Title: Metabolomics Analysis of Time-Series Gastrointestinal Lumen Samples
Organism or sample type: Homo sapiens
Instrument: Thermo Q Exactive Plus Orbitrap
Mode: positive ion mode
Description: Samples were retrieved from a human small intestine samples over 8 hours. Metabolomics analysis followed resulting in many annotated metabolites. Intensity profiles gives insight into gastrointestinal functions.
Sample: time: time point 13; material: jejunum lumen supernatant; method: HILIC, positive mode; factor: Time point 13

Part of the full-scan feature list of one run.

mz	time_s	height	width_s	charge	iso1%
380.2043	570	6.8e5	5	2	35
446.2739	570	6.1e5	3	-	-
235.0932	570	1.5e6	3	1	10
397.7117	570	6.5e5	4	2	55
260.1725	570	6.3e5	3	-	-
451.1758	570	4.7e5	3	1	20
591.7861	571	4.3e5	2	2	82
378.1169	571	4.0e5	7	-	-
291.1306	571	7.4e5	3	-	-
205.1554	571	7.2e5	4	1	7
318.1306	571	5.6e5	4	-	-
193.0825	571	2.8e6	3	1	7
188.1161	571	1.4e6	3	2	26
375.2248	572	2.2e6	3	1	18
190.0827	572	1.6e6	2	-	-
83.0605	572	9.2e5	63	-	-
710.3565	572	7.2e5	3	2	71
214.0363	572	4.0e5	7	-	-
304.1260	572	3.8e5	2	-	-
261.1201	573	2.6e6	3	1	10
220.0934	573	2.5e6	2	1	7
587.3162	573	1.8e6	3	1	31
599.7977	573	1.8e6	2	2	57
102.1280	573	1.7e6	9	-	-
542.3060	573	7.0e5	3	1	44
170.0929	573	6.8e5	3	-	-
160.1023	573	1.5e6	5	-	-
115.1030	573	1.4e6	5	-	-
342.1404	573	1.2e6	5	1	17
157.0748	573	8.6e5	4	-	-
332.1573	573	5.3e5	3	-	-
366.1517	573	3.9e5	3	-	-
406.1944	574	9.9e5	2	-	-
550.2357	574	9.3e5	2	1	24
416.1611	574	4.0e5	2	-	-
413.2154	574	9.8e5	2	-	-
263.0881	574	6.3e5	4	-	-
252.1348	574	6.0e5	4	-	-
373.2204	574	5.5e5	2	-	-
317.1465	574	4.4e5	3	-	-
234.1819	575	2.1e6	4	1	14
661.8298	575	2.0e6	3	2	73
409.7175	575	5.2e5	3	2	59
818.4273	575	4.5e5	3	1	37
333.2142	575	4.0e5	2	-	-
831.0746	575	7.5e5	3	3	150
214.1463	575	6.3e5	12	-	-
260.1725	575	6.1e5	3	-	-
158.0928	576	1.2e6	4	1	7
116.0709	576	1.2e6	4	-	-
191.0665	576	6.9e5	4	-	-
514.2997	576	4.4e5	4	1	17
130.0978	576	1.4e6	4	-	-
356.2755	576	5.5e5	2	-	-
514.7623	576	4.8e5	3	2	56
523.2749	576	4.2e5	3	2	42
292.1146	576	4.2e5	7	-	-
70.0655	577	6.8e5	5	-	-
262.1043	577	5.5e5	3	-	-
534.7964	577	5.7e5	4	2	72
446.2618	577	7.9e5	4	1	23
312.1800	577	4.1e5	3	-	-
505.1775	578	1.4e6	2	1	21
342.1404	578	1.1e6	3	1	18
550.2358	578	1.0e6	2	-	-
315.2035	578	9.1e5	3	-	-
175.0796	578	6.6e5	5	-	-
411.7460	578	6.0e5	3	2	46
442.1502	578	5.9e5	2	-	-
527.1596	578	2.9e6	3	1	21
294.1618	578	2.6e6	2	2	32
127.0393	578	1.9e6	3	-	-
587.3165	578	1.8e6	2	1	29
145.0499	578	1.6e6	2	-	-
163.0605	578	1.5e6	2	-	-
339.6649	578	1.4e6	3	2	55
532.2741	578	9.3e5	3	1	32
348.1524	578	9.1e5	3	-	-
614.2903	578	9.0e5	3	1	42
175.1306	578	9.0e5	5	-	-
345.2142	578	8.9e5	3	-	-
678.3223	578	8.1e5	3	1	53
360.1509	578	7.6e5	4	-	-
109.0287	578	4.8e5	2	-	-
718.3168	578	4.2e5	2	1	52
69.0337	578	4.2e5	2	-	-
184.0739	578	3.9e5	12	-	-
253.1302	578	3.9e5	3	-	-
214.1000	579	1.4e6	12	-	-
246.1819	579	9.1e5	4	-	-
447.1077	579	6.2e5	3	-	-
100.1123	579	5.6e5	184	-	-
88.0759	579	2.6e6	25	-	-
247.1044	579	9.8e5	3	-	-
214.1493	579	5.7e5	8	-	-
659.3339	579	4.7e5	3	-	-
470.1910	579	3.9e5	3	-	-
317.1940	580	1.1e6	4	-	-
385.7249	580	6.4e5	3	2	50
129.1026	580	2.9e6	3	1	8
72.0810	580	2.3e6	5	-	-
102.1280	580	1.7e6	9	-	-
92.1312	580	9.8e5	3	-	-
154.1571	580	6.3e5	3	-	-
609.7884	580	4.0e5	2	2	65
292.6565	580	3.8e5	3	-	-
77.0387	581	1.8e6	44	-	-
409.2330	581	7.5e5	3	2	44
389.1790	581	7.3e5	3	-	-
214.0322	581	7.3e5	15	-	-
169.0952	581	5.5e5	3	-	-
774.3856	581	2.2e6	2	2	71
139.1233	581	1.3e6	45	-	-
318.2034	582	1.7e6	3	1	16
90.0916	582	1.2e6	22	-	-
303.1131	582	7.2e5	4	-	-
374.2155	582	7.0e5	3	-	-
717.0222	582	5.6e5	2	3	136
301.1517	582	5.2e5	3	-	-
302.1355	582	4.1e5	3	-	-
262.1042	582	7.4e5	5	-	-
277.1152	582	7.4e5	3	-	-
251.1505	582	4.8e5	4	-	-
403.1945	582	4.7e5	2	-	-
118.0654	583	2.4e6	13	-	-
260.1560	583	9.9e5	5	2	31
886.9420	583	4.7e5	2	2	70
102.1280	583	1.7e6	2	-	-
133.0975	583	5.7e5	3	-	-
375.2250	583	4.7e5	4	-	-
260.0539	583	4.4e5	2	-	-
72.0779	583	4.0e5	3	-	-
503.2106	583	3.8e5	3	-	-
221.0775	584	1.1e6	3	-	-
340.1006	584	7.8e5	3	-	-
518.1730	584	7.1e5	3	-	-
359.2049	584	5.1e5	3	-	-
275.1358	584	3.8e5	9	-	-
437.1890	584	1.2e6	4	1	18
446.2620	584	9.1e5	3	1	16
363.1521	584	6.9e5	3	-	-
321.1414	584	4.0e5	2	-	-
329.1719	584	3.8e5	6	-	-
422.2515	584	3.8e5	4	-	-
386.2157	585	1.3e6	3	1	12
127.0393	585	8.3e5	3	-	-
414.1615	585	5.8e5	3	-	-
247.1408	585	7.3e5	3	-	-
387.1998	585	5.4e5	3	-	-
111.0920	586	1.7e6	6	-	-
333.6648	586	1.5e6	2	2	28
666.3227	586	8.9e5	3	1	29
358.1732	586	7.7e5	3	1	14
505.1778	586	1.0e6	5	-	-
97.0287	586	8.6e5	2	-	-
122.0967	586	7.4e5	14	-	-
598.3334	586	6.5e5	3	3	93
214.1492	586	6.1e5	10	-	-
372.2253	586	5.7e5	4	-	-
616.3320	586	5.2e5	3	1	36
345.1068	586	5.1e5	3	-	-
550.2355	586	4.7e5	7	1	28
219.1345	587	9.8e5	3	-	-
110.0716	587	1.4e6	7	-	-
85.0286	588	2.9e6	3	1	4
434.2257	588	2.7e6	8	1	20
325.1138	588	2.2e6	4	1	15
127.0393	588	1.6e6	2	1	7
97.0287	588	1.6e6	2	-	-
145.0500	588	9.2e5	4	1	5
435.1379	588	7.8e5	8	-	-
69.0338	588	5.3e5	3	-	-
309.1301	588	5.1e5	17	-	-
459.2574	588	4.0e5	3	1	31
99.0443	588	3.8e5	3	-	-
416.2151	588	1.8e6	5	1	23
627.3375	588	9.6e5	4	2	61
385.1840	588	8.8e5	3	1	21
742.3496	588	6.7e5	2	1	38
598.8264	588	6.3e5	4	2	78
359.1939	588	6.2e5	3	-	-
487.1669	588	6.1e5	4	1	21
550.2996	588	5.3e5	3	2	49
471.1835	588	3.9e5	8	1	24
647.3532	589	6.7e5	4	2	84
163.0606	589	4.9e5	6	-	-
578.8107	589	4.2e5	4	2	69
90.0916	589	1.5e6	2	-	-
675.8637	589	1.0e6	5	2	86
343.1246	589	1.0e6	4	-	-
457.7393	589	5.4e5	3	2	63
360.1509	590	3.0e6	2	1	14
184.9862	590	9.9e5	6	-	-
400.2315	590	9.7e5	4	1	15
372.1522	590	6.8e5	7	1	16
437.7438	590	5.6e5	4	2	41
186.9814	590	4.2e5	6	-	-
365.1064	590	6.9e5	2	-	-
488.1988	590	5.0e5	5	-	-
600.2957	590	4.7e5	3	2	62
502.2631	590	3.9e5	3	1	31
314.1468	590	6.8e5	10	-	-
774.4017	590	6.4e5	3	1	44
388.2202	590	5.3e5	3	-	-
546.2897	590	4.8e5	3	1	26
387.7043	590	4.4e5	3	-	-
462.2572	591	2.0e6	3	1	18
90.0916	591	1.6e6	2	-	-
102.1280	591	1.6e6	4	-	-
338.0848	591	1.4e6	4	1	13
509.2479	591	1.3e6	4	1	25
271.1046	591	5.0e5	4	-	-
294.1489	591	2.5e6	3	1	13
322.1552	591	4.9e5	3	-	-
401.0620	592	4.5e5	2	-	-
360.1347	592	9.7e5	3	1	16
429.2468	592	8.1e5	4	1	18
83.0605	592	6.3e5	77	-	-
460.2413	592	5.7e5	3	1	28
661.3647	592	4.5e5	3	-	-
275.1611	592	3.9e5	3	-	-
90.0916	593	1.7e6	2	-	-
85.0286	593	1.5e6	3	-	-
285.1202	593	1.2e6	4	1	10
408.2354	593	1.1e6	5	1	18
342.1415	593	1.1e6	5	1	13
127.0393	593	1.1e6	3	-	-
443.2373	593	8.8e5	3	1	22
221.1140	593	4.4e5	6	-	-
461.2731	593	2.6e6	3	1	23
277.1403	593	2.1e6	3	1	12
344.1576	593	4.3e5	3	-	-
395.1066	593	3.9e5	2	-	-
279.1557	594	4.6e5	7	-	-
338.1764	594	4.1e5	10	-	-
75.1000	594	1.1e6	43	-	-
205.1188	594	6.1e5	3	-	-
415.2312	594	5.8e5	3	-	-
214.1453	594	5.6e5	9	-	-
214.0304	594	4.7e5	6	1	11
276.1563	595	2.7e6	4	1	12
335.0747	595	2.0e6	2	1	13
111.0920	595	1.8e6	5	-	-
501.2677	595	5.6e5	2	-	-
341.1576	595	5.9e5	5	1	17
704.3740	595	5.3e5	3	2	63
598.2948	596	1.3e6	3	1	27
262.1406	596	1.3e6	6	1	11
433.2054	596	4.9e5	4	1	13
478.2468	596	4.5e5	3	2	61
546.2898	596	3.8e5	3	1	43
275.1721	596	2.8e6	3	1	10
303.1785	596	8.8e5	3	-	-
688.2920	596	4.0e5	2	1	41
327.1420	597	1.9e6	3	1	12
102.1280	597	1.6e6	4	-	-
431.2205	597	6.9e5	2	2	46
861.4338	597	5.5e5	2	1	39
118.0654	597	2.0e6	9	-	-
85.0286	597	1.0e6	2	-	-
234.1455	598	2.8e6	3	1	13
427.1947	598	1.7e6	3	1	24
298.1883	598	6.8e5	6	1	17
567.2536	598	5.3e5	3	1	24
290.1467	599	1.8e6	6	-	-
362.2129	599	1.0e6	3	2	67
405.1627	599	9.0e5	5	1	17
788.3885	599	8.9e5	3	2	70
605.2855	599	5.1e5	2	2	65
759.8778	599	4.9e5	3	2	63
362.2031	600	6.1e5	3	-	-
400.2089	600	6.1e5	4	1	29
417.1877	600	5.2e5	6	1	25
113.1077	600	2.7e6	2	-	-
289.1627	600	2.6e6	3	1	12
466.2157	600	1.2e6	3	1	22
408.2101	600	7.8e5	4	1	18
851.2663	600	6.2e5	6	1	32
552.2892	600	5.2e5	4	1	24
90.0916	601	2.0e6	8	-	-
102.1280	601	1.7e6	3	-	-
122.0967	601	6.8e5	5	-	-
245.0570	601	5.7e5	4	-	-
95.0494	601	6.1e5	118	-	-
118.0867	602	2.1e6	3	-	-
381.2255	602	1.1e6	3	1	17
380.2034	602	5.1e5	2	-	-
651.3352	602	4.9e5	3	2	59
332.1935	602	4.6e5	2	-	-
538.7790	602	4.4e5	3	2	61
651.2918	602	3.9e5	2	2	41
504.1934	603	9.0e5	6	1	20
568.3108	603	5.8e5	2	3	69
118.0654	603	2.0e6	8	-	-
846.3111	603	1.5e6	3	1	36
122.0967	603	6.7e5	5	-	-
118.0865	604	2.3e6	5	-	-
374.1303	604	7.9e5	2	-	-
271.1590	604	7.0e5	3	2	31
669.3151	604	5.6e5	2	2	49
318.1305	604	9.4e5	12	1	16
291.1559	605	2.4e6	5	1	12
77.2898	605	1.7e6	5	-	-
77.2912	605	1.2e6	5	-	-
273.1452	605	1.2e6	6	1	13
88.0760	605	2.4e6	3	-	-
97.0286	605	2.0e6	3	-	-
102.1280	605	1.8e6	9	-	-
293.1364	605	1.3e6	2	-	-
351.1769	605	1.1e6	3	1	12
127.0393	605	9.0e5	5	-	-
348.1888	605	7.0e5	2	-	-
410.2144	605	6.1e5	2	-	-
481.2153	605	4.2e5	5	-	-
113.1076	606	2.7e6	8	-	-
596.2790	606	1.3e6	4	1	24
325.1137	606	1.2e6	4	1	15
487.1668	606	4.8e5	4	1	26
649.2204	606	4.3e5	4	1	30
97.0287	606	2.1e6	3	1	5
85.0286	606	2.1e6	4	1	5
667.2309	606	1.6e6	4	1	29
145.0499	606	7.7e5	5	-	-
689.2130	607	9.4e5	8	1	30
82.5372	607	9.1e5	3	-	-
60.0447	607	6.8e5	52	-	-
735.2058	607	6.1e5	3	1	37
851.2664	607	2.9e6	3	1	35
152.0364	607	1.6e6	4	-	-
169.0462	607	1.5e6	4	1	9
111.0098	607	1.4e6	4	-	-
129.0204	607	1.2e6	4	-	-
265.0164	607	6.6e5	4	1	28
242.0004	607	5.7e5	4	1	20
146.0302	607	5.3e5	4	-	-
82.0140	607	4.1e5	4	-	-
483.9173	608	4.4e5	5	3	87
391.7306	609	1.6e6	3	2	37
342.1403	609	1.4e6	3	1	11
90.0916	610	2.2e6	3	-	-
113.1076	611	2.8e6	8	-	-
214.1487	611	6.7e5	19	-	-
284.1726	611	5.5e5	10	1	8
328.0640	611	4.6e5	4	-	-
568.2727	613	2.2e6	4	1	31
366.1880	613	7.7e5	6	1	14
60.0447	614	6.4e5	5	-	-
522.2043	614	5.8e5	2	1	23
413.2142	614	4.5e5	8	-	-
115.1233	615	6.2e5	104	-	-
423.2095	615	4.9e5	4	1	17
139.1233	615	1.2e6	5	-	-
318.1304	615	7.9e5	16	-	-
95.0494	615	6.6e5	17	-	-
628.2688	615	6.2e5	3	1	34
396.1986	615	4.9e5	5	1	18
110.0090	616	2.1e6	7	-	-
88.0759	617	2.5e6	10	-	-
97.0287	617	5.2e5	6	-	-
113.1076	618	2.8e6	4	-	-
118.0865	618	2.6e6	2	-	-
111.0919	618	1.8e6	21	-	-
846.3110	618	8.6e5	4	1	38
493.2021	618	2.7e6	3	1	23
117.8025	618	7.3e5	3	-	-
117.8051	618	4.7e5	3	-	-
118.0654	619	2.5e6	22	-	-
102.1280	619	1.8e6	8	-	-
60.0447	619	7.4e5	8	-	-
77.0388	620	1.6e6	2	1	10
84.9599	620	5.7e5	11	-	-
88.1122	620	5.7e5	2	-	-
156.0772	622	1.3e6	5	-	-
122.0967	622	7.4e5	17	-	-
214.0350	622	5.6e5	8	-	-
125.9865	622	5.4e5	9	-	-
118.0865	623	2.3e6	2	-	-
113.1076	624	2.7e6	5	-	-
125.9865	625	1.4e6	3	-	-
139.1233	625	1.2e6	25	-	-
88.1123	625	6.4e5	5	-	-
214.0321	627	7.1e5	17	-	-
77.0387	627	1.9e6	3	-	-
118.0865	628	2.6e6	7	-	-
88.0759	628	2.5e6	5	-	-
111.0919	628	1.6e6	3	-	-
116.1073	628	6.9e5	16	-	-
677.1990	628	4.0e5	5	2	45
214.1451	628	5.8e5	9	-	-
143.9972	629	9.2e5	22	-	-
113.1076	629	2.7e6	6	-	-
167.0132	630	1.8e6	23	1	7
111.0919	630	1.5e6	6	-	-
88.1123	630	6.8e5	15	-	-
758.2255	630	5.2e5	2	2	55
60.0447	631	7.2e5	8	-	-
88.0759	631	2.6e6	3	-	-
101.0793	632	5.1e5	202	-	-
113.1076	633	2.8e6	7	-	-
118.0654	633	2.1e6	8	-	-
